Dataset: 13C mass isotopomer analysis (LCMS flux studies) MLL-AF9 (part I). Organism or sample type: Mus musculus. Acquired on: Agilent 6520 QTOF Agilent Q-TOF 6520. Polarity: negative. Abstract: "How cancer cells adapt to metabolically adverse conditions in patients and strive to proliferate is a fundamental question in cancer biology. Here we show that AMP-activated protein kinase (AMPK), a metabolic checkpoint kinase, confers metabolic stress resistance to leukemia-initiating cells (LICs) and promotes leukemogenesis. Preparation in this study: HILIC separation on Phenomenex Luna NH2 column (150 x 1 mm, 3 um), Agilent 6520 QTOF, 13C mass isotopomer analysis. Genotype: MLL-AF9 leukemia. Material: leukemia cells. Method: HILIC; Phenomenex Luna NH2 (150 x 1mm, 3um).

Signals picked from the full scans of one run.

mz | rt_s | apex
491.343 | 122 | 1.5e4
702.581 | 122 | 1.0e4
239.058 | 122 | 8.5e3
849.659 | 122 | 7.7e3
652.521 | 122 | 6.4e3
687.407 | 122 | 5.3e3
694.657 | 122 | 5.3e3
706.633 | 123 | 1.5e4
681.537 | 123 | 1.4e4
633.511 | 123 | 1.1e4
844.637 | 123 | 9.0e3
692.646 | 123 | 7.0e3
379.261 | 123 | 5.7e3
666.608 | 123 | 5.4e3
365.245 | 124 | 1.5e5
602.526 | 124 | 4.1e4
631.501 | 124 | 3.7e4
641.570 | 124 | 7.8e3
606.527 | 124 | 7.4e3
608.544 | 124 | 5.9e3
629.488 | 125 | 6.3e4
630.508 | 125 | 2.3e4
604.522 | 125 | 2.2e4
842.635 | 125 | 7.4e3
529.314 | 125 | 6.0e3
644.590 | 125 | 5.5e3
646.611 | 125 | 5.5e3
393.276 | 126 | 4.5e6
627.476 | 126 | 5.1e4
632.514 | 126 | 1.4e4
527.316 | 126 | 1.1e4
402.314 | 126 | 8.2e3
1017.222 | 126 | 8.1e3
665.544 | 126 | 5.7e3
735.579 | 126 | 5.6e3
679.536 | 127 | 3.7e4
688.615 | 127 | 1.7e4
1015.227 | 127 | 7.2e3
664.562 | 127 | 6.3e3
712.629 | 127 | 5.8e3
587.320 | 128 | 1.7e4
663.533 | 128 | 1.5e4
689.580 | 128 | 9.0e3
473.383 | 129 | 1.4e4
424.308 | 129 | 7.6e3
655.501 | 130 | 5.0e4
733.574 | 130 | 1.2e4
737.337 | 130 | 6.0e3
421.308 | 131 | 8.8e4
715.433 | 131 | 7.4e3
690.600 | 131 | 5.6e3
710.610 | 132 | 5.7e3
691.566 | 132 | 5.6e3
449.338 | 133 | 9.2e4
632.535 | 133 | 8.1e3
435.322 | 133 | 5.5e3
709.516 | 134 | 5.0e3
682.590 | 135 | 2.0e5
686.610 | 135 | 5.5e4
657.558 | 135 | 3.5e4
658.570 | 135 | 3.3e4
614.560 | 135 | 9.6e3
659.539 | 136 | 1.2e5
677.547 | 136 | 7.3e4
656.569 | 136 | 6.9e4
955.971 | 136 | 3.8e4
670.617 | 136 | 3.5e4
668.607 | 136 | 3.3e4
666.595 | 136 | 1.7e4
642.589 | 136 | 1.7e4
996.011 | 136 | 1.4e4
635.480 | 136 | 1.2e4
395.092 | 136 | 9.8e3
119.035 | 136 | 8.5e3
685.431 | 136 | 8.3e3
712.618 | 136 | 7.2e3
705.549 | 136 | 7.2e3
617.502 | 136 | 5.2e3
441.131 | 137 | 2.6e5
635.205 | 137 | 2.4e4
321.074 | 137 | 2.1e4
515.149 | 137 | 1.1e4
233.153 | 137 | 7.5e3
359.116 | 137 | 5.7e3
405.154 | 138 | 6.1e4
467.311 | 138 | 2.4e4
285.097 | 138 | 1.7e4
501.097 | 138 | 1.3e4
599.230 | 138 | 1.1e4
465.297 | 138 | 9.5e3
479.170 | 138 | 6.1e3
425.302 | 138 | 5.9e3
519.107 | 139 | 3.9e4
557.320 | 139 | 2.4e4
271.099 | 139 | 2.0e4
235.180 | 139 | 1.8e4
528.287 | 139 | 1.7e4
706.628 | 139 | 1.4e4
325.032 | 139 | 1.3e4
271.151 | 139 | 9.4e3
525.139 | 139 | 7.9e3
530.300 | 140 | 3.6e5
554.344 | 140 | 2.0e5
480.308 | 140 | 7.7e4
580.359 | 140 | 3.6e4
502.271 | 140 | 1.7e4
255.231 | 140 | 1.6e4
506.323 | 140 | 1.4e4
578.337 | 140 | 1.3e4
552.329 | 140 | 9.8e3
543.339 | 140 | 9.4e3
526.316 | 140 | 8.9e3
492.345 | 140 | 8.1e3
588.261 | 140 | 7.2e3
564.353 | 140 | 6.5e3
289.057 | 140 | 6.5e3
1027.635 | 140 | 5.4e3
399.053 | 140 | 5.2e3
558.330 | 141 | 1.3e5
540.365 | 141 | 6.7e4
508.339 | 141 | 2.5e4
583.379 | 141 | 2.1e4
566.380 | 141 | 1.4e4
1011.653 | 141 | 8.0e3
1039.682 | 141 | 5.8e3
1054.666 | 141 | 5.2e3
516.321 | 142 | 1.3e5
466.328 | 142 | 3.5e4
388.154 | 142 | 3.4e4
824.531 | 142 | 5.2e3
568.392 | 143 | 1.1e4
656.406 | 143 | 7.9e3
332.058 | 144 | 1.1e4
546.349 | 144 | 1.1e4
494.358 | 144 | 6.5e3
701.528 | 145 | 1.3e4
742.537 | 145 | 1.1e4
277.058 | 145 | 6.8e3
590.363 | 146 | 7.0e3
390.169 | 147 | 9.8e3
750.543 | 148 | 2.9e4
808.530 | 148 | 5.7e3
842.626 | 149 | 9.6e3
647.464 | 149 | 7.5e3
700.527 | 150 | 2.4e4
248.972 | 152 | 4.1e4
653.299 | 152 | 8.1e3
421.225 | 153 | 2.6e4
445.352 | 153 | 8.4e3
528.273 | 154 | 5.4e3
421.306 | 155 | 2.6e4
702.538 | 155 | 6.0e3
307.193 | 156 | 5.5e3
293.178 | 158 | 1.7e4
865.502 | 159 | 9.6e4
465.302 | 160 | 3.6e4
279.161 | 160 | 5.2e3
867.514 | 162 | 2.8e4
339.198 | 163 | 7.0e4
265.146 | 163 | 3.5e4
841.501 | 163 | 1.5e4
429.077 | 163 | 6.6e3
791.488 | 165 | 1.6e4
325.183 | 166 | 1.1e5
792.501 | 166 | 7.5e3
524.275 | 166 | 5.9e3
817.502 | 167 | 6.7e4
500.277 | 168 | 3.6e4
311.168 | 169 | 1.2e5
460.282 | 169 | 1.2e4
843.518 | 169 | 8.6e3
183.011 | 169 | 7.7e3
462.298 | 170 | 4.7e4
476.277 | 171 | 3.9e4
478.292 | 172 | 5.3e4
297.152 | 172 | 4.1e4
846.635 | 172 | 6.7e3
494.245 | 172 | 5.9e3
436.282 | 173 | 2.0e5
450.287 | 173 | 7.3e3
279.038 | 174 | 5.6e4
869.532 | 174 | 1.1e4
243.061 | 175 | 2.0e4
743.492 | 175 | 1.1e4
917.599 | 175 | 6.0e3
480.309 | 176 | 3.2e5
452.277 | 176 | 1.2e5
464.313 | 176 | 1.1e5
769.504 | 178 | 3.4e4
793.503 | 178 | 3.4e4
538.267 | 178 | 9.6e3
438.296 | 179 | 2.8e4
819.519 | 180 | 8.7e4
209.084 | 180 | 1.8e4
466.328 | 182 | 1.9e4
327.235 | 184 | 6.4e3
195.069 | 187 | 6.4e3
307.263 | 189 | 7.3e3
303.232 | 190 | 2.7e4
795.518 | 190 | 1.8e4
